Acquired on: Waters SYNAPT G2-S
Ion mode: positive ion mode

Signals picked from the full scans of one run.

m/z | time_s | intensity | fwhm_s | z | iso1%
835.524 | 700 | 2.8e2 | 18 | - | -
385.269 | 700 | 2.4e2 | 15 | - | -
247.240 | 700 | 2.1e2 | 20 | - | -
140.001 | 703 | 2.7e2 | 22 | - | -
183.113 | 703 | 2.5e2 | 15 | - | -
521.511 | 703 | 2.4e2 | 18 | - | -
520.332 | 703 | 2.3e2 | 26 | - | -
521.675 | 705 | 3.6e2 | 19 | - | -
226.214 | 705 | 2.4e2 | 15 | - | -
258.279 | 707 | 3.9e2 | 44 | - | -
195.122 | 707 | 3.6e2 | 28 | - | -
345.248 | 707 | 3.4e2 | 20 | - | -
355.256 | 707 | 3.3e2 | 65 | - | -
618.304 | 707 | 2.4e2 | 13 | - | -
369.241 | 709 | 3.5e2 | 24 | - | -
531.256 | 709 | 3.2e2 | 34 | - | -
308.090 | 709 | 2.8e2 | 28 | - | -
400.280 | 709 | 2.6e2 | 21 | - | -
532.258 | 709 | 2.5e2 | 20 | - | -
661.459 | 709 | 2.3e2 | 36 | - | -
380.335 | 711 | 4.0e2 | 24 | - | -
811.517 | 711 | 3.8e2 | 13 | - | -
552.293 | 711 | 3.6e2 | 28 | - | -
327.076 | 711 | 3.4e2 | 19 | - | -
417.334 | 711 | 3.1e2 | 47 | - | -
408.365 | 711 | 2.9e2 | 26 | - | -
471.322 | 711 | 2.5e2 | 13 | - | -
183.193 | 711 | 2.5e2 | 15 | - | -
135.118 | 711 | 1.9e2 | 20 | - | -
439.268 | 715 | 3.4e2 | 21 | - | -
350.253 | 715 | 3.2e2 | 57 | - | -
393.238 | 715 | 2.7e2 | 47 | - | -
366.135 | 715 | 2.1e2 | 20 | - | -
98.984 | 717 | 2.5e2 | 22 | - | -
391.281 | 717 | 2.1e2 | 21 | - | -
480.272 | 717 | 2.1e2 | 17 | - | -
399.272 | 719 | 4.0e2 | 28 | - | -
909.555 | 719 | 4.0e2 | 30 | - | -
882.301 | 719 | 3.8e2 | 48 | - | -
646.787 | 719 | 2.4e2 | 17 | - | -
845.608 | 721 | 3.5e2 | 45 | - | -
341.261 | 721 | 2.8e2 | 13 | - | -
282.242 | 721 | 2.8e2 | 17 | - | -
366.278 | 723 | 3.8e2 | 25 | - | -
496.418 | 723 | 3.6e2 | 27 | - | -
761.460 | 723 | 3.5e2 | 10 | - | -
373.309 | 723 | 3.3e2 | 13 | - | -
280.230 | 723 | 3.2e2 | 17 | - | -
459.305 | 723 | 3.2e2 | 13 | - | -
625.364 | 723 | 2.3e2 | 13 | - | -
903.547 | 725 | 2.3e2 | 13 | - | -
575.282 | 728 | 4.1e2 | 34 | - | -
105.034 | 728 | 3.8e2 | 21 | - | -
399.214 | 728 | 3.4e2 | 13 | - | -
532.382 | 728 | 3.1e2 | 13 | - | -
280.261 | 728 | 3.1e2 | 25 | - | -
584.469 | 728 | 2.7e2 | 21 | - | -
489.316 | 730 | 4.0e2 | 38 | - | -
451.358 | 730 | 4.0e2 | 34 | - | -
1037.373 | 730 | 3.9e2 | 17 | - | -
425.367 | 730 | 3.8e2 | 30 | - | -
831.496 | 730 | 3.7e2 | 53 | - | -
425.372 | 732 | 3.9e2 | 33 | - | -
1072.327 | 732 | 3.7e2 | 11 | - | -
716.432 | 732 | 3.4e2 | 31 | - | -
493.294 | 732 | 3.2e2 | 15 | - | -
539.276 | 732 | 2.7e2 | 17 | - | -
247.241 | 734 | 3.1e2 | 21 | - | -
282.279 | 734 | 2.8e2 | 40 | - | -
980.592 | 736 | 4.2e2 | 11 | - | -
568.327 | 736 | 2.5e2 | 17 | - | -
403.315 | 736 | 2.0e2 | 32 | - | -
623.321 | 736 | 1.8e2 | 15 | - | -
668.503 | 738 | 2.1e2 | 15 | - | -
263.236 | 741 | 3.7e2 | 29 | - | -
124.087 | 741 | 3.3e2 | 21 | - | -
630.544 | 741 | 3.1e2 | 49 | - | -
497.341 | 741 | 2.6e2 | 13 | - | -
623.295 | 741 | 2.5e2 | 19 | - | -
301.140 | 741 | 2.5e2 | 13 | - | -
271.154 | 743 | 3.4e2 | 8 | - | -
540.445 | 743 | 3.2e2 | 15 | - | -
463.337 | 743 | 3.2e2 | 17 | - | -
761.464 | 743 | 2.8e2 | 15 | - | -
526.310 | 745 | 3.7e2 | 25 | - | -
417.334 | 745 | 3.6e2 | 23 | - | -
708.566 | 745 | 3.6e2 | 27 | - | -
379.256 | 745 | 3.5e2 | 27 | - | -
383.309 | 745 | 3.1e2 | 15 | - | -
672.408 | 747 | 3.5e2 | 33 | - | -
888.568 | 749 | 4.1e2 | 17 | - | -
786.505 | 749 | 3.9e2 | 15 | - | -
767.533 | 749 | 3.9e2 | 11 | - | -
415.319 | 749 | 3.1e2 | 15 | - | -
572.452 | 751 | 4.1e2 | 19 | - | -
607.353 | 751 | 3.7e2 | 40 | - | -
455.313 | 756 | 3.9e2 | 21 | - | -
342.307 | 756 | 3.8e2 | 29 | - | -
945.705 | 756 | 3.8e2 | 17 | - | -
812.613 | 756 | 3.5e2 | 23 | - | -
